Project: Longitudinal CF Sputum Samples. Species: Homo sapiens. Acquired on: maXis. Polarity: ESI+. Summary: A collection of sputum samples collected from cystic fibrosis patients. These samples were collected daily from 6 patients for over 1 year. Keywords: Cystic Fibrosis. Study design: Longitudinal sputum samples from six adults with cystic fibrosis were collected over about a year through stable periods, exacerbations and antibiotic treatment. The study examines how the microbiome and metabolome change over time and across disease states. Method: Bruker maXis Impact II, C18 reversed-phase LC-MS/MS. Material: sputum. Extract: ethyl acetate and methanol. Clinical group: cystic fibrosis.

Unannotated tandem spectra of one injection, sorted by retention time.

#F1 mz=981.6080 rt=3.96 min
strong (>30%): 981.6053
medium (5-30%): 539.2511 844.3505 640.2949 979.5034 756.8300 844.1243 136.0735 575.2637 760.6805

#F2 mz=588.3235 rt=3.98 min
strong (>30%): 233.1640 261.1585 573.3360 120.0784
medium (5-30%): 588.3231 234.1665 460.2527 262.1612 390.2009 494.2687

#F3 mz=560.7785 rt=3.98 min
strong (>30%): 380.1458 223.1045 398.1655 251.1021
medium (5-30%): 287.1345 242.1494 497.2346 493.2285 231.1688 381.1497

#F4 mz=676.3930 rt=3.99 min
strong (>30%): 318.1278 300.1185 431.2124 171.0752
medium (5-30%): 544.2971 413.2012 189.0862 243.1333 432.2165 403.2163

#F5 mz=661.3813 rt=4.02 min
strong (>30%): 299.1704 215.1368 415.2544
medium (5-30%): 362.2047 446.2368 300.1736 171.1108 143.1157 101.0698 280.1620

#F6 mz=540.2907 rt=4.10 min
strong (>30%): 173.1277 263.1363 201.1217 229.1543
medium (5-30%): 174.1287 120.0787 215.1349 264.1411 159.0877 284.1247

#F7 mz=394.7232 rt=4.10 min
strong (>30%): 302.1352 173.0898 145.0944 102.0511
medium (5-30%): 243.1326 132.1003 120.0783 86.0937 227.1752 197.1268

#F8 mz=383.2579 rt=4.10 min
strong (>30%): 304.2091 304.7123 83.0471
medium (5-30%): 300.2145 128.1029 328.2090 120.0789 113.0552 242.1846 174.1447

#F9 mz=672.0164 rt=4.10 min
strong (>30%): 263.1387
medium (5-30%): 669.1204 229.1555 323.1795 264.1451 579.3028 191.1196 669.8792 316.1847 669.6081

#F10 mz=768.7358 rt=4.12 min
strong (>30%): 768.7345
medium (5-30%): 765.5081 607.4167 704.4600 546.3595 145.0932 766.5059 608.4230 263.1328 705.4574

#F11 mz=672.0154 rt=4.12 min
strong (>30%): 263.1373 120.0782 229.1539
medium (5-30%): 323.1736 600.8278 533.3088 159.0895 669.6201 185.1649 434.2531

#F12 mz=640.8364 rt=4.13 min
strong (>30%): 263.1375
medium (5-30%): 229.1528 212.1401 247.1413 86.1000 437.2543 300.1590 378.2063 286.1437 201.1233

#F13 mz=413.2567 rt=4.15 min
strong (>30%): 284.1218 155.0799 199.1802 227.1728 256.1262 397.2151
medium (5-30%): 285.1250 398.2138 268.1583 369.2028

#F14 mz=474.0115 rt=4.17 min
strong (>30%): 136.0741 278.1530 270.1928 86.0947 253.1608 129.1012 147.1115 426.3149 469.7916
medium (5-30%): 249.1585

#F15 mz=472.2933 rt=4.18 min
strong (>30%): 136.0736 278.1533 426.3156 391.2422 251.1054 385.2181 147.1132 253.1645 130.0845 86.0940

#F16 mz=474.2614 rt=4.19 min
strong (>30%): 278.1524 253.1626 136.0766 270.1949
medium (5-30%): 251.1039 229.1571 147.1088 229.1199 129.0958 469.5002

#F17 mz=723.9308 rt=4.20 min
strong (>30%): 316.1495 429.2330 229.1547 723.9301 509.8151
medium (5-30%): 251.1042 510.3177 425.7804 401.2426 426.2752

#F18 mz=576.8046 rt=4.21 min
strong (>30%): 219.1487 120.0794 247.1434 576.8021 564.3134
medium (5-30%): 220.1510 565.3137 362.2021 476.2135 230.0756

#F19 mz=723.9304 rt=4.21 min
strong (>30%): 316.1483 229.1538 723.9268 429.2335 509.8167
medium (5-30%): 510.3111 430.2348 401.2346 215.1381 317.1517

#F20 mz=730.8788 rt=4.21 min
strong (>30%): 730.8741 504.2834 187.1468 215.1379 372.1878 259.1033 571.3495
medium (5-30%): 572.3586 202.0758 505.2834

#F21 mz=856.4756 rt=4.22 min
strong (>30%): 856.4741
medium (5-30%): 853.4545 725.3845 229.1561 816.6489 566.2519 810.0635 289.1183 773.4101 527.2024

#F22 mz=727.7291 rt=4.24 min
strong (>30%): 187.1428 215.1379 727.7271
medium (5-30%): 330.1654 429.2318 426.2048 724.9292 229.1546 316.1547 188.1476

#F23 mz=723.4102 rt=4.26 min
strong (>30%): 187.1431 215.1379
medium (5-30%): 330.1674 657.3835 591.2894 721.3843 436.7693 557.3484 188.1475 212.1026

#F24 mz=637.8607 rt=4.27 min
strong (>30%): 247.1439 219.1478 637.8550 573.3312
medium (5-30%): 460.2533 579.3224 544.3052 574.3400 543.7999 603.3066

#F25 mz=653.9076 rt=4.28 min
strong (>30%): 341.2157 200.1393 228.1358 342.2194 434.2664 440.2895
medium (5-30%): 413.2406 526.3123 229.1526 441.2771

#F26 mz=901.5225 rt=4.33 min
strong (>30%): 901.5212 528.3002 415.2191 770.4290 641.3912
medium (5-30%): 657.3386 314.1719 642.3908 500.3076 613.3848

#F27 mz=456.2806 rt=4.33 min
strong (>30%): 229.1524 173.1266 242.1487 201.1245
medium (5-30%): 370.2093 257.1246 146.0902 353.1798 314.2079 240.0952

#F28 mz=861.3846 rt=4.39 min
strong (>30%): 316.1521 858.9225 671.3058 859.4670 601.8052 638.6075 602.2863 721.2986 525.2728 713.4072

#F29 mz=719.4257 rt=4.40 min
strong (>30%): 719.4268 571.3275 359.1731 472.2574 246.0917 229.1520 458.2411 572.3295 471.2932
medium (5-30%): 554.3011

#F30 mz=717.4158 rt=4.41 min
strong (>30%): 571.3256 472.2568 359.1756 246.0905
medium (5-30%): 572.3236 440.2890 341.2233 458.2387 229.1566 227.1744
